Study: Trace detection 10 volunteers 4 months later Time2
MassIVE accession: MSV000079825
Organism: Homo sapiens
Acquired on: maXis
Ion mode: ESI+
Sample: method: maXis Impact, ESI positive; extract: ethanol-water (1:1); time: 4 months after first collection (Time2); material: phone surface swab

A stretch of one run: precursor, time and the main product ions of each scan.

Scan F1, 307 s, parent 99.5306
<mz>97.009 88.021 82.010 79.019</mz>
<intensity>4780 10000 3308 5366</intensity>

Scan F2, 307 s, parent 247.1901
<mz>237.076 230.180 229.182 229.148 225.120 224.073 215.088 212.025 210.158 207.102 206.166 206.123 179.129 173.150 156.889 156.147 155.147 81.074</mz>
<intensity>4536 4075 7500 3704 4167 3333 7407 2314 3057 4907 7314 6665 6943 5093 4443 5557 10000 4814</intensity>

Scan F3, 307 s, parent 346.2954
<mz>346.295 341.130 314.707 311.682 302.299 283.118 269.204 228.206 227.201 225.150 210.132 197.084 179.092 157.086 154.097 123.077 111.080 99.049</mz>
<intensity>5146 1987 2052 2019 1987 1987 2476 4233 10000 2378 2150 2019 2019 2800 2117 2183 2507 2150</intensity>

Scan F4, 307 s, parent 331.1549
<mz>329.282 325.126 313.180 291.161 290.112 277.261 253.215 202.061 195.122 171.101 171.071 166.993 148.990 130.171 125.091 120.957 109.096 98.984</mz>
<intensity>1532 1532 1615 1588 1449 1560 1476 1810 1504 2006 1615 1532 10000 1532 1643 2479 1895 1671</intensity>

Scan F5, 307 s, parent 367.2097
<mz>367.212 365.141 362.880 360.148 357.182 326.685 325.139 320.249 307.155 245.147 241.227 240.134 236.151 174.940 156.924 135.085 95.084 85.097</mz>
<intensity>10000 4116 2181 2510 2715 2922 2386 2222 2386 2140 2469 2386 2715 2263 2305 2222 2098 2140</intensity>

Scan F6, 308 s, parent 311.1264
<mz>311.125 291.126 288.078 274.250 227.062 221.210 214.111 208.120 186.227 171.094 165.172 144.939 142.937 133.100 121.065 119.085 107.083 95.090</mz>
<intensity>10000 549 520 529 549 510 873 598 569 569 598 539 2313 549 578 559 931 657</intensity>

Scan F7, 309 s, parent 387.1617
<mz>382.151 364.140 360.145 359.143 343.159 342.135 341.128 323.122 308.863 307.120 305.111 288.193 257.145 254.240 242.124 154.931 136.942 136.922</mz>
<intensity>2847 4702 3376 5498 3542 3376 10000 7451 2417 2450 5396 2549 2218 2384 2583 2715 2351 5498</intensity>

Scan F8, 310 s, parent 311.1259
<mz>311.127 305.674 295.178 269.071 258.188 209.117 206.200 200.091 188.117 183.101 144.931 142.938 129.067 127.070 111.078 105.072 99.082 98.974</mz>
<intensity>10000 335 560 429 364 378 466 415 444 349 437 1281 342 546 357 466 429 400</intensity>

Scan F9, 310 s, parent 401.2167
<mz>401.223 399.233 385.125 365.146 260.133 245.150 230.243 226.219 219.118 201.111 184.104 173.080 167.003 155.067 147.068 129.053 113.962 111.045</mz>
<intensity>5630 3953 4094 3303 2930 2837 2837 4373 2837 8325 3257 5024 3162 2744 3350 10000 4651 4094</intensity>

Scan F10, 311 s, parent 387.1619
<mz>385.244 377.157 364.145 359.136 341.131 324.118 323.116 310.197 306.109 305.111 245.134 214.880 196.088 192.879 190.947 173.149 138.935 136.919</mz>
<intensity>1199 1235 1869 2505 10000 2188 3528 1252 1552 3086 1305 1217 1305 2098 3352 1217 1288 5308</intensity>

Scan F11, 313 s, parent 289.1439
<mz>287.322 270.159 254.219 253.214 250.108 248.173 244.269 235.196 230.248 227.020 203.111 191.137 150.145 120.966 107.083 106.084 99.077 85.060</mz>
<intensity>6236 7176 7415 10000 8825 5531 7176 8469 9295 5766 7293 5648 7885 6588 6706 5175 5766 5531</intensity>

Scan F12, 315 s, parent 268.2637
<mz>268.263 265.155 254.930 254.105 220.267 214.147 211.208 209.103 205.161 189.010 179.835 169.059 155.052 137.133 135.080 109.104 98.981 95.086</mz>
<intensity>10000 477 503 419 435 419 1273 528 486 452 494 469 469 477 402 369 444 469</intensity>

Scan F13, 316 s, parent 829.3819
<mz>829.382 809.335 731.113 723.555 639.303 613.283 613.204 585.319 539.274 495.287 434.714 371.330 307.127 288.252 268.264 249.108 183.120 106.088</mz>
<intensity>10000 1428 1326 1273 1239 1721 1033 1119 1273 1050 1085 1790 1033 2014 2048 1119 1309 1549</intensity>

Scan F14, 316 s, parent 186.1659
<mz>184.163 171.115 163.964 156.142 154.124 149.099 145.992 143.960 142.123 128.111 128.052 127.110 119.972 118.983 116.089 114.956 114.093 107.089</mz>
<intensity>5586 6234 5847 10000 6757 4546 7664 7015 6883 6757 6108 7273 7147 5847 9225 6493 5327 8186</intensity>

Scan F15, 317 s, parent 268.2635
<mz>268.263 266.719 254.098 250.253 250.199 249.147 245.093 238.244 228.026 211.206 206.152 191.178 181.076 167.104 143.104 136.086 124.115 103.078</mz>
<intensity>10000 1763 4539 1329 1185 1879 1445 520 1619 1300 549 1098 2255 925 1098 1561 1995 1127</intensity>

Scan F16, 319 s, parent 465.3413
<mz>465.345 453.317 436.295 414.164 389.189 370.156 298.164 235.134 186.086 175.148 173.081 167.088 165.098 157.123 137.096 130.092 111.044 97.064</mz>
<intensity>6870 5879 6870 7861 6870 4810 5498 6108 5801 4656 5190 5039 7402 10000 5190 5269 5269 4656</intensity>

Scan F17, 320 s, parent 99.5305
<mz>98.006 97.006 91.024 90.019 89.002 88.028 80.991 79.017 76.930</mz>
<intensity>6665 9507 5801 10000 6914 7285 5679 6792 6792</intensity>

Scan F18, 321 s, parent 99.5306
<mz>97.994 88.008 79.995 79.017</mz>
<intensity>6523 7969 8843 10000</intensity>

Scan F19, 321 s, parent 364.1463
<mz>361.747 360.145 345.195 341.126 325.151 322.250 308.174 303.188 297.137 261.116 235.137 217.203 175.069 172.934 166.972 136.922 95.082 85.104</mz>
<intensity>3164 3276 3220 10000 3843 2937 3389 2937 3843 3220 2937 3389 3108 4351 3899 4690 2993 4067</intensity>

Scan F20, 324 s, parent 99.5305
<mz>97.010 95.995 90.007 88.998 88.023 88.004 87.002 82.082 79.016</mz>
<intensity>6592 1023 6250 6816 10000 5566 8862 1364 7842</intensity>

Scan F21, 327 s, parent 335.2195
<mz>335.217 333.682 333.199 333.166 333.141 323.670 317.201 280.952 264.190 263.143 261.094 217.077 205.156 203.069 139.018 133.105 118.090 93.071</mz>
<intensity>10000 998 795 961 739 1127 869 1312 906 1682 1127 850 814 1146 869 721 887 961</intensity>

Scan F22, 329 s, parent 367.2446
<mz>367.245 365.195 349.148 343.157 335.164 325.145 305.240 284.220 261.042 256.238 237.229 191.038 180.977 175.050 145.109 123.081 109.100 99.118</mz>
<intensity>10000 1843 1024 1246 1041 4131 990 1126 1143 1092 939 1041 1007 1092 1041 1041 887 1143</intensity>

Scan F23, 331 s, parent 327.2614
<mz>327.262 325.141 299.265 285.281 268.261 232.080 227.221 227.064 226.216 223.174 217.194 164.059 153.091 124.832 97.100 95.085 83.048 81.070</mz>
<intensity>5479 2664 1383 1046 3574 1130 1198 1416 10000 1046 1754 1096 1147 1231 1332 1636 1079 1079</intensity>

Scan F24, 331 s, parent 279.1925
<mz>279.194 271.082 263.233 261.179 261.126 246.233 239.161 234.216 203.182 174.077 173.102 165.014 157.119 155.132 155.070 136.067 133.110 91.053</mz>
<intensity>10000 537 1808 1384 1469 480 1187 847 1356 1017 1892 1243 1328 1299 1271 1469 1215 1356</intensity>

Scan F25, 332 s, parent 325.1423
<mz>325.141 323.216 315.138 307.267 307.193 305.170 303.133 285.279 268.255 265.142 210.969 197.137 163.117 160.984 156.142 142.939 139.946 97.060</mz>
<intensity>10000 1125 1063 1042 1479 896 1146 1521 1063 1083 979 1166 1125 1250 1229 2749 1104 1063</intensity>

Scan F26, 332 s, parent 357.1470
<mz>357.146 355.281 355.172 355.146 345.203 341.276 332.188 291.157 285.167 277.089 245.085 213.191 205.111 152.058 149.063 109.094 108.088 105.035</mz>
<intensity>10000 1153 864 1124 966 1110 908 879 937 951 922 1009 894 1023 1138 850 922 937</intensity>

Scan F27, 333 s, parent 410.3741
<mz>410.376 393.355 377.322 376.318 371.168 367.366 358.305 353.152 350.347 348.329 338.344 333.321 321.310 315.311 294.284 278.251 250.218 211.096</mz>
<intensity>10000 947 1125 3376 831 1682 645 535 1510 700 2615 1105 556 535 542 638 734 721</intensity>

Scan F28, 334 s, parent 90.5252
<mz>90.524 88.024 81.515 79.995 79.533 79.515 79.499 79.019</mz>
<intensity>6519 10000 1293 2922 4214 4102 4495 7808</intensity>

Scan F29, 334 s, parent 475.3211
<mz>475.323 473.209 429.178 428.178 425.174 423.165 410.164 406.164 405.157 392.158 387.147 369.141 352.139 351.131 222.972 197.129 99.044 89.060</mz>
<intensity>10000 448 573 1469 526 827 610 901 1238 434 1802 1367 439 1229 471 476 596 425</intensity>

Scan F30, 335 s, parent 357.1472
<mz>357.145 355.153 349.706 333.191 331.179 314.184 295.284 275.195 269.146 256.095 208.117 163.148 149.065 142.935 131.081 129.061 91.053 89.056</mz>
<intensity>10000 8345 988 1049 790 2189 1003 790 881 973 1216 912 851 2432 836 1155 912 1003</intensity>
